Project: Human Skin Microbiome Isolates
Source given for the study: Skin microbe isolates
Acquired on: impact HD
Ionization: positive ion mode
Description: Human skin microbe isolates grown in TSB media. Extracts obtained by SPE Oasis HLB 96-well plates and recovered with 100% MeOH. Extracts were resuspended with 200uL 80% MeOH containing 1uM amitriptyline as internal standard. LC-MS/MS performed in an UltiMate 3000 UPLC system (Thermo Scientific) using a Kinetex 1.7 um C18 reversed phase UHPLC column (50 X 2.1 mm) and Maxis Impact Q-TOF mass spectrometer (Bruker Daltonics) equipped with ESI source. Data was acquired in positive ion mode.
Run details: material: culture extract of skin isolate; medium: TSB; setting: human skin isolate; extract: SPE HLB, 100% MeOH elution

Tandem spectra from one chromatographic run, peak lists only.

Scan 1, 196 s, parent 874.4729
very strong, 70-100% at m/z 874.472.
strong, 30-70% at m/z 351.194 379.190 478.263.
medium, 10-30% at m/z 183.129 263.125 266.101 341.172 352.196 426.171 450.266 479.265 525.242 591.350.

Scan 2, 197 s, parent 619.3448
very strong, 70-100% at m/z 540.004.
strong, 30-70% at m/z 318.170 477.985.
medium, 10-30% at m/z 120.053 189.067 233.148 261.146 331.944 393.964 413.970 415.968 455.983 475.989 558.015.

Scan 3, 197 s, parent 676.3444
very strong, 70-100% at m/z 263.125.
medium, 10-30% at m/z 120.053 166.064 226.138 264.128 376.161 676.342.
weak, 0-10% at m/z 70.030 189.067 217.116 245.114 375.195 460.287 488.283.

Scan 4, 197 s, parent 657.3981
very strong, 70-100% at m/z 360.183.
strong, 30-70% at m/z 263.125.
medium, 10-30% at m/z 199.125 361.186.
weak, 0-10% at m/z 70.030 116.043 169.112 171.127 195.094 197.109 217.117 226.138 227.086 264.128.

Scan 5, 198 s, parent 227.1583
very strong, 70-100% at m/z 86.065 154.136.
strong, 30-70% at m/z 114.063.
medium, 10-30% at m/z 72.008 98.064 182.063 182.133 227.157.
weak, 0-10% at m/z 84.047 112.084 113.006 130.977 199.160 225.123.

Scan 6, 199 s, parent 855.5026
very strong, 70-100% at m/z 360.183.
strong, 30-70% at m/z 397.238 496.310.
medium, 10-30% at m/z 263.125 298.164 361.186 855.501.
weak, 0-10% at m/z 197.109 296.185 369.242 398.241 468.314 478.298 497.312.

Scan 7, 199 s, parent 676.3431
very strong, 70-100% at m/z 263.125.
medium, 10-30% at m/z 120.054 166.064 189.067 226.138 264.128 376.161 460.287 488.283 676.344.
weak, 0-10% at m/z 70.030 104.024 217.117 375.195.

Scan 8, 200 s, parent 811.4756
very strong, 70-100% at m/z 360.183.
medium, 10-30% at m/z 254.135 263.125 325.213 353.209 361.187 424.286 452.282.
weak, 0-10% at m/z 155.058 169.112 197.109 226.138 308.186 811.474.

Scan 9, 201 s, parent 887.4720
very strong, 70-100% at m/z 887.471.
strong, 30-70% at m/z 337.214 365.210 480.278.
medium, 10-30% at m/z 481.282 772.406.
weak, 0-10% at m/z 183.129 233.112 252.120 261.110 366.214 627.350 744.411 773.409.

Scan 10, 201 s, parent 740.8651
very strong, 70-100% at m/z 263.125.
medium, 10-30% at m/z 217.116 226.139 233.079 245.113 264.128 714.385.
weak, 0-10% at m/z 70.030 166.064 185.072 261.076 351.193 610.820 611.321.

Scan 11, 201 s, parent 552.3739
very strong, 70-100% at m/z 229.138.
strong, 30-70% at m/z 183.129 211.126.
medium, 10-30% at m/z 230.141.
weak, 0-10% at m/z 70.030 86.064 184.132 212.129 306.206 324.218 325.221 342.229 439.286 552.374.

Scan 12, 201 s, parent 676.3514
very strong, 70-100% at m/z 263.125.
strong, 30-70% at m/z 189.067 375.195 460.288 488.283.
medium, 10-30% at m/z 120.053 226.138 264.129 273.147 347.199 376.161 386.237 461.291 489.285.

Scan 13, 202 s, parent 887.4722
very strong, 70-100% at m/z 887.471.
strong, 30-70% at m/z 337.214 365.210 480.278.
medium, 10-30% at m/z 383.222 481.281 627.351 772.405.
weak, 0-10% at m/z 183.129 211.127 233.112 252.120 261.110 366.213.

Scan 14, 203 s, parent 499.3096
very strong, 70-100% at m/z 86.064 231.154 313.681 327.680.
strong, 30-70% at m/z 70.030 183.129 239.135 265.152 314.183 328.180.
medium, 10-30% at m/z 118.059 211.127 240.141 256.163.

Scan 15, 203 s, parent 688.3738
very strong, 70-100% at m/z 169.112 437.198.
strong, 30-70% at m/z 338.125 409.202.
medium, 10-30% at m/z 70.030 116.043 170.115 197.110 339.129 410.206 438.200 550.285 568.333 573.313.

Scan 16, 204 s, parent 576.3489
very strong, 70-100% at m/z 404.720.
strong, 30-70% at m/z 86.064 183.129 231.154 390.722 405.221 461.266 574.356.
medium, 10-30% at m/z 155.058 211.126 391.224 447.265 447.768 461.766.

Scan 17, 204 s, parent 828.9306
very strong, 70-100% at m/z 341.173.
medium, 10-30% at m/z 226.102 244.114 342.175 434.198 526.268 644.341 645.344 673.339 674.342.
weak, 0-10% at m/z 323.162 395.223 406.203 531.254.

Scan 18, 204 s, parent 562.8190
very strong, 70-100% at m/z 245.099.
strong, 30-70% at m/z 171.128 199.125 455.261.
medium, 10-30% at m/z 70.030 120.053 217.116 227.086 246.102 342.172 344.173 427.266 456.265 472.288.

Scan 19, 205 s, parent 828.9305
very strong, 70-100% at m/z 341.173.
medium, 10-30% at m/z 226.102 244.114 342.175 434.198 526.267 644.341 645.344 673.339.
weak, 0-10% at m/z 395.222 406.202 436.250 531.254 674.343.

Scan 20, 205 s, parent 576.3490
very strong, 70-100% at m/z 404.720.
strong, 30-70% at m/z 86.064 183.129 231.154 390.722 405.222 461.265.
medium, 10-30% at m/z 70.030 155.059 211.126 360.182 391.223 447.266 447.767.

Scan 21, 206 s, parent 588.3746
very strong, 70-100% at m/z 217.116 245.113.
strong, 30-70% at m/z 120.053 183.129 211.126 358.203.
medium, 10-30% at m/z 70.030 86.064 231.154 246.116 324.218 441.302 471.292 588.374.

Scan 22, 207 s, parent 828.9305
very strong, 70-100% at m/z 341.173.
medium, 10-30% at m/z 226.102 244.114 342.175 434.198 526.268 644.341 645.344 673.339 674.341.
weak, 0-10% at m/z 323.161 395.222 406.202 531.254.

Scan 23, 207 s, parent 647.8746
very strong, 70-100% at m/z 360.183.
strong, 30-70% at m/z 263.125.
medium, 10-30% at m/z 361.187 541.296.
weak, 0-10% at m/z 70.030 183.129 197.109 211.127 264.129 296.185 312.181 440.245 523.285 542.299.

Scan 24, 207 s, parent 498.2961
very strong, 70-100% at m/z 116.043 171.128 199.125 342.172.
strong, 30-70% at m/z 120.053 217.116 226.102 227.086 245.113 455.261.
medium, 10-30% at m/z 86.064 195.094 343.175 427.265.

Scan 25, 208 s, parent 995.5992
very strong, 70-100% at m/z 698.389.
strong, 30-70% at m/z 699.392 995.598.
medium, 10-30% at m/z 342.173 455.261 583.324 601.334 700.395 752.474 880.533 881.537.
weak, 0-10% at m/z 584.325 682.391 797.458.

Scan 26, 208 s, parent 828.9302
very strong, 70-100% at m/z 341.173.
medium, 10-30% at m/z 226.102 244.114 342.175 434.198 526.268 644.340 673.338.
weak, 0-10% at m/z 323.161 395.222 436.250 531.254 645.343 674.342.

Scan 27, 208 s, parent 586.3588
very strong, 70-100% at m/z 263.125.
strong, 30-70% at m/z 183.129 211.126.
medium, 10-30% at m/z 70.030 264.128.
weak, 0-10% at m/z 86.064 184.132 212.129 217.117 245.114 306.206 324.218 376.215 586.358.

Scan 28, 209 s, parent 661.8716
very strong, 70-100% at m/z 245.098.
medium, 10-30% at m/z 246.102 298.165 360.183 397.238 496.310 583.323.
weak, 0-10% at m/z 70.030 86.064 183.129 263.125 342.170 455.259 584.322.

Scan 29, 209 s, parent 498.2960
very strong, 70-100% at m/z 116.043 120.053 171.127 199.125 342.172.
strong, 30-70% at m/z 70.030 86.064 197.109 217.116 227.086 245.113 427.264 429.202 455.261.

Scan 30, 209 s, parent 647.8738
very strong, 70-100% at m/z 360.183.
strong, 30-70% at m/z 263.125.
medium, 10-30% at m/z 183.129 211.126 361.187 541.297.
weak, 0-10% at m/z 70.030 197.109 229.138 264.128 296.184 312.181 440.243 523.283.

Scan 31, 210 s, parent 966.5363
very strong, 70-100% at m/z 360.183.
medium, 10-30% at m/z 263.125 361.186 409.202 508.274.
weak, 0-10% at m/z 169.112 362.190 381.206 410.205 459.256 480.278 509.277 607.345 608.348.

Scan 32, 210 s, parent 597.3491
very strong, 70-100% at m/z 397.238 496.309.
strong, 30-70% at m/z 116.043 226.102 227.086 297.176 298.165 342.172 455.261 497.313 583.323.
medium, 10-30% at m/z 86.064 242.134 593.365.

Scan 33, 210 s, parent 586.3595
very strong, 70-100% at m/z 263.125.
strong, 30-70% at m/z 183.129 211.126.
medium, 10-30% at m/z 70.030 264.128.
weak, 0-10% at m/z 86.064 110.043 169.112 184.133 212.130 306.206 324.217 376.215 586.358.

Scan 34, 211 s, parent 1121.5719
very strong, 70-100% at m/z 360.183 417.171 478.262.
strong, 30-70% at m/z 351.194 379.190 531.217 591.351.
medium, 10-30% at m/z 284.126 361.187 418.174 450.265 479.266 532.222 705.397.

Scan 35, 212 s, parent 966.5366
very strong, 70-100% at m/z 360.184.
medium, 10-30% at m/z 263.125 361.187 409.202 508.274.
weak, 0-10% at m/z 169.112 362.189 381.206 410.206 459.256 480.278 509.277 607.345 608.348.

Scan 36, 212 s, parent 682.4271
very strong, 70-100% at m/z 185.145 211.126 231.154 441.302 510.800.
strong, 30-70% at m/z 86.064 183.129 213.142 229.139 324.218 511.302 567.343 567.845 568.347.

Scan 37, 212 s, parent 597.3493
very strong, 70-100% at m/z 116.043 227.086 397.237 496.310.
strong, 30-70% at m/z 70.030 86.065 197.109 226.102 263.125 298.164 342.172 360.183 455.259 497.313.

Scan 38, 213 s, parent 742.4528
very strong, 70-100% at m/z 183.129 211.126 441.302.
strong, 30-70% at m/z 155.058 231.154 324.218 742.453.
medium, 10-30% at m/z 284.126 302.138 399.196 442.305 484.289 512.285 625.371.

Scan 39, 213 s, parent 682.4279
very strong, 70-100% at m/z 185.145 231.154 510.800.
strong, 30-70% at m/z 86.064 183.129 211.127 213.142 229.138 324.218 441.302 461.265 511.302 567.344 567.846.

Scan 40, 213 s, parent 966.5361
very strong, 70-100% at m/z 360.183.
medium, 10-30% at m/z 263.125 361.187 409.202 508.274.
weak, 0-10% at m/z 169.112 362.189 381.206 410.205 459.256 480.278 509.277 607.345 608.346.

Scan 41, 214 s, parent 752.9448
very strong, 70-100% at m/z 360.183.
strong, 30-70% at m/z 263.125.
medium, 10-30% at m/z 361.186.
weak, 0-10% at m/z 195.094 197.109 211.126 264.128 308.186 362.189 459.256 638.352 751.438.

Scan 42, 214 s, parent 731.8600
very strong, 70-100% at m/z 169.112 263.125.
strong, 30-70% at m/z 197.109 559.328 615.870.
medium, 10-30% at m/z 70.030 211.127 226.138 231.154 310.202 510.801 559.829 616.372 672.416.

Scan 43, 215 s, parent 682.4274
very strong, 70-100% at m/z 185.145 211.127 231.154 360.183 441.303.
strong, 30-70% at m/z 86.064 183.129 213.143 229.138 263.125 324.219 510.800 511.300 567.344.

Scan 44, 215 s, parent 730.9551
very strong, 70-100% at m/z 169.112 197.109.
strong, 30-70% at m/z 615.871 730.954.
medium, 10-30% at m/z 231.154 263.125 310.201 360.182 409.201 510.800 559.328 559.831 616.372 672.915.

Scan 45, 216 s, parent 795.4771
very strong, 70-100% at m/z 231.154 795.477.
strong, 30-70% at m/z 86.064 183.129 199.089 211.127 280.153 326.161 393.243 439.250 441.303 680.393.
medium, 10-30% at m/z 227.086 478.262.

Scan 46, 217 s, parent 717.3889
very strong, 70-100% at m/z 245.098.
strong, 30-70% at m/z 409.202 508.273 583.323.
medium, 10-30% at m/z 169.112 189.067 246.101 310.129 342.172 381.206 410.206 455.261 509.278 584.325.

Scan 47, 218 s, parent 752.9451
very strong, 70-100% at m/z 360.183.
strong, 30-70% at m/z 263.125.
medium, 10-30% at m/z 361.186.
weak, 0-10% at m/z 70.030 126.029 195.094 197.109 211.126 264.128 308.186 362.189 459.256 638.352 751.438.

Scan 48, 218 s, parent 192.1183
very strong, 70-100% at m/z 105.040.
medium, 10-30% at m/z 79.021 103.024.
weak, 0-10% at m/z 77.005 106.044.

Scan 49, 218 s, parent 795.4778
very strong, 70-100% at m/z 211.126 231.154 280.153 795.477.
strong, 30-70% at m/z 86.064 183.128 189.067 199.088 227.086 263.124 326.160 393.242 439.251 441.302.

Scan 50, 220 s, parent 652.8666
very strong, 70-100% at m/z 409.202 583.322.
strong, 30-70% at m/z 116.043 169.112 310.128 342.172 381.206 455.261 508.274.
medium, 10-30% at m/z 226.102 227.086 245.103 410.205 584.325.

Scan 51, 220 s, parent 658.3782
very strong, 70-100% at m/z 245.098.
strong, 30-70% at m/z 583.323.
medium, 10-30% at m/z 246.102 342.172 427.264 455.261 472.288 584.325.
weak, 0-10% at m/z 70.030 120.054 169.112 211.126 217.116 638.353.

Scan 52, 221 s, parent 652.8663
very strong, 70-100% at m/z 409.202 583.323.
strong, 30-70% at m/z 116.043 169.111 227.086 245.100 310.129 342.171 381.206 455.261 508.273.
medium, 10-30% at m/z 120.053 197.110 584.323.

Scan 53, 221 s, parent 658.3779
very strong, 70-100% at m/z 245.098.
strong, 30-70% at m/z 583.322.
medium, 10-30% at m/z 70.030 120.054 183.129 246.101 342.171 360.182 455.261 584.326.
weak, 0-10% at m/z 86.064 211.125 427.266 472.287.

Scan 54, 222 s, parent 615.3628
very strong, 70-100% at m/z 116.042 342.172 455.260 583.324.
strong, 30-70% at m/z 70.030 120.053 183.129 211.126 217.116 226.103 227.086 245.113 427.265 584.324.

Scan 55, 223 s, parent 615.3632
very strong, 70-100% at m/z 116.043 342.172 455.261 583.323.
strong, 30-70% at m/z 70.030 86.064 120.054 183.129 211.126 217.116 227.087 245.114 427.265 472.289.

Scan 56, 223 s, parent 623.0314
very strong, 70-100% at m/z 540.004 623.031.
strong, 30-70% at m/z 477.985 558.015.
medium, 10-30% at m/z 331.944 393.963 413.971 415.967 455.983 475.989.
weak, 0-10% at m/z 289.930 351.951 457.979 541.007.

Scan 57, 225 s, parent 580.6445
very strong, 70-100% at m/z 86.064 169.112.
strong, 30-70% at m/z 70.030 231.153 424.206.
medium, 10-30% at m/z 84.012 118.059 167.059 183.129 195.057 197.110 213.070 263.124 500.282.

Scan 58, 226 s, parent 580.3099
very strong, 70-100% at m/z 86.064 169.112.
strong, 30-70% at m/z 70.030 197.109 231.153 263.125 424.208.
medium, 10-30% at m/z 118.058 167.059 195.057 213.070 241.065 338.124 500.280.

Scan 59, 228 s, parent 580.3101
very strong, 70-100% at m/z 86.064 169.112.
strong, 30-70% at m/z 70.030 231.154 263.126 424.206.
medium, 10-30% at m/z 118.058 167.060 183.128 195.057 197.110 213.068 499.237 500.284.

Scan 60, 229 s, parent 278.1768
very strong, 70-100% at m/z 191.066 218.091 233.116.
strong, 30-70% at m/z 91.023 105.040 117.042 155.062 178.057 179.064 192.071 203.066 204.074 205.083.
medium, 10-30% at m/z 278.177.

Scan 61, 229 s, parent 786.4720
very strong, 70-100% at m/z 231.154.
strong, 30-70% at m/z 86.064 183.129 211.126 393.243 441.301 478.262 566.317.
medium, 10-30% at m/z 70.030 280.153 324.217 421.238 552.318 614.844.

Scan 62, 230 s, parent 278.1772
very strong, 70-100% at m/z 191.066.
strong, 30-70% at m/z 91.023 105.041 117.042 179.064 204.074 205.082 218.091 233.116.
medium, 10-30% at m/z 129.044 155.063 178.056 203.068 278.177.

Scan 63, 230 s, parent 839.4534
very strong, 70-100% at m/z 409.202 508.273.
strong, 30-70% at m/z 381.205 489.234 509.277 583.323 607.344.
medium, 10-30% at m/z 169.111 227.087 310.129 410.205 480.279 584.324 608.351.

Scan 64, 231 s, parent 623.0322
very strong, 70-100% at m/z 540.005 623.032.
strong, 30-70% at m/z 477.986 558.016.
medium, 10-30% at m/z 331.944 393.963 413.970 415.968 455.983 475.990.
weak, 0-10% at m/z 189.067 351.952 457.980 541.008.

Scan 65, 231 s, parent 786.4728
very strong, 70-100% at m/z 86.064 189.067 231.154.
strong, 30-70% at m/z 70.030 120.054 183.129 211.125 360.184 393.243 441.299 478.262.
medium, 10-30% at m/z 421.237 740.887 782.895.

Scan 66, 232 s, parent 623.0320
very strong, 70-100% at m/z 540.004 623.031.
strong, 30-70% at m/z 477.986 558.015.
medium, 10-30% at m/z 331.944 393.964 413.970 415.967 455.982 475.990.
weak, 0-10% at m/z 189.067 289.931 351.951 541.007.

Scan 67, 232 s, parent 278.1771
very strong, 70-100% at m/z 191.066.
strong, 30-70% at m/z 91.022 105.041 117.042 155.062 179.064 203.066 204.075 205.082 218.091 233.115.
medium, 10-30% at m/z 129.044 192.071 278.177.

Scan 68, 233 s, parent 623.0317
very strong, 70-100% at m/z 540.004 623.031.
strong, 30-70% at m/z 477.986 558.015.
medium, 10-30% at m/z 331.944 393.964 413.971 415.965 455.983 475.990.
weak, 0-10% at m/z 289.930 351.949 457.978 541.007.

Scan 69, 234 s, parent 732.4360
very strong, 70-100% at m/z 189.067.
strong, 30-70% at m/z 86.064.
medium, 10-30% at m/z 70.031 120.054 171.054 183.129 200.074 211.126 231.154 263.124 313.163 441.305.
weak, 0-10% at m/z 169.112 229.137.

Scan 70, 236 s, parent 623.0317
very strong, 70-100% at m/z 540.004 623.031.
strong, 30-70% at m/z 477.985 558.014.
medium, 10-30% at m/z 331.943 393.963 413.970 415.967 455.982 475.989.
weak, 0-10% at m/z 289.932 351.952 457.978 541.007.

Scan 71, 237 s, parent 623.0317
very strong, 70-100% at m/z 540.003 623.032.
strong, 30-70% at m/z 477.985 558.015.
medium, 10-30% at m/z 331.944 393.963 413.970 415.966 455.983 475.989.
weak, 0-10% at m/z 189.067 289.932 351.950 541.005.

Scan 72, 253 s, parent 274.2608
very strong, 70-100% at m/z 274.260.
medium, 10-30% at m/z 256.250.
weak, 0-10% at m/z 88.044 102.061 106.057 130.975 148.987 257.253.

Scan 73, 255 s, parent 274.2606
very strong, 70-100% at m/z 274.260.
medium, 10-30% at m/z 102.060 106.057 256.248.
weak, 0-10% at m/z 98.031 110.041 120.050 130.975 147.095 148.990 230.231 233.115 257.251.

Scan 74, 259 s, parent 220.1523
very strong, 70-100% at m/z 105.040.
medium, 10-30% at m/z 103.024 130.975 148.988.
weak, 0-10% at m/z 84.048 92.989 98.946 161.077 167.002.

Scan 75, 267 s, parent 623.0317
very strong, 70-100% at m/z 540.004 623.031.
strong, 30-70% at m/z 477.985 558.015.
medium, 10-30% at m/z 331.944 393.963 413.971 415.966 455.983 475.989.
weak, 0-10% at m/z 289.931 351.951 457.979 541.006.

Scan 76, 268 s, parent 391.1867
very strong, 70-100% at m/z 374.182 391.187.
strong, 30-70% at m/z 359.158.
medium, 10-30% at m/z 211.060 335.121 360.161 375.187.
weak, 0-10% at m/z 154.993 195.067 227.056 303.097 318.117 336.121 376.183.

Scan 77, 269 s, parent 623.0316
very strong, 70-100% at m/z 540.004 623.031.
strong, 30-70% at m/z 477.985 558.014.
medium, 10-30% at m/z 331.944 351.952 393.963 413.971 415.965 455.983 475.990.
weak, 0-10% at m/z 289.931 457.978 541.005.

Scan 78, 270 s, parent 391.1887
very strong, 70-100% at m/z 374.183 391.187.
strong, 30-70% at m/z 211.060 359.157.
medium, 10-30% at m/z 227.057 318.117 335.124 360.165 375.186.
weak, 0-10% at m/z 120.054 148.998 195.067 319.120 361.160.

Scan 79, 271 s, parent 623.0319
very strong, 70-100% at m/z 540.004 623.031.
strong, 30-70% at m/z 477.985 558.015.
medium, 10-30% at m/z 331.944 393.964 413.971 415.966 455.983 475.989.
weak, 0-10% at m/z 289.931 351.951 457.979 541.006.

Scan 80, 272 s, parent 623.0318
very strong, 70-100% at m/z 540.004 623.032.
strong, 30-70% at m/z 477.985 558.015.
medium, 10-30% at m/z 331.943 351.951 393.964 413.971 415.966 455.983 475.990.
weak, 0-10% at m/z 289.932 457.978 541.005.

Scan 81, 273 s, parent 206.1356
very strong, 70-100% at m/z 105.040.
medium, 10-30% at m/z 79.020 103.025.
weak, 0-10% at m/z 77.005 104.029 106.043 111.999 148.985 149.074.

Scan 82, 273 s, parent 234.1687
very strong, 70-100% at m/z 105.040.
medium, 10-30% at m/z 103.025 130.974.
weak, 0-10% at m/z 95.053 106.044 128.033 148.986.

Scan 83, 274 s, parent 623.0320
very strong, 70-100% at m/z 540.003 623.031.
strong, 30-70% at m/z 477.985 558.014.
medium, 10-30% at m/z 331.944 393.964 413.970 415.966 455.983 475.989 541.007.
weak, 0-10% at m/z 289.931 351.951 457.979.

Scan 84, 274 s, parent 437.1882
very strong, 70-100% at m/z 437.187.
medium, 10-30% at m/z 397.174.
weak, 0-10% at m/z 70.029 84.048 110.041 120.055 129.077 130.975 183.128 229.136 248.134 303.107 398.174 415.184.

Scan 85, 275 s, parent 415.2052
very strong, 70-100% at m/z 119.058.
medium, 10-30% at m/z 107.057 120.062 135.054.
weak, 0-10% at m/z 105.039 110.043 117.041 129.075 130.975 147.094 156.061 173.078 197.085 395.357.

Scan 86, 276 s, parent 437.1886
very strong, 70-100% at m/z 397.173.
strong, 30-70% at m/z 437.187.
medium, 10-30% at m/z 375.191 398.179 415.182.
weak, 0-10% at m/z 110.041 129.078 130.975 263.124 358.189 376.198 399.173 416.190 417.192.

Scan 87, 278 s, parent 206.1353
very strong, 70-100% at m/z 105.040.
medium, 10-30% at m/z 79.021 103.024.
weak, 0-10% at m/z 98.946 106.044 132.930.

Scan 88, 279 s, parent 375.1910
very strong, 70-100% at m/z 343.163 358.187 375.191.
strong, 30-70% at m/z 359.190.
medium, 10-30% at m/z 179.031 211.060 319.125 344.166.
weak, 0-10% at m/z 154.992 195.064 287.098 302.122 345.162 360.189.

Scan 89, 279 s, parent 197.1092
very strong, 70-100% at m/z 154.050.
strong, 30-70% at m/z 70.030 98.029 124.085 169.111 197.109.
medium, 10-30% at m/z 72.047 153.045.
weak, 0-10% at m/z 95.021 100.045 111.998 116.958 120.999 141.113.

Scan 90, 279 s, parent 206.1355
very strong, 70-100% at m/z 105.040.
medium, 10-30% at m/z 79.022 103.025.
weak, 0-10% at m/z 77.006 92.988 105.015 106.044 130.974.

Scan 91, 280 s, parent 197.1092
very strong, 70-100% at m/z 154.050.
strong, 30-70% at m/z 70.030 98.030 124.085 197.109.
medium, 10-30% at m/z 141.112 153.044 169.111.
weak, 0-10% at m/z 72.046 82.034 98.944 100.047 116.959 155.054.
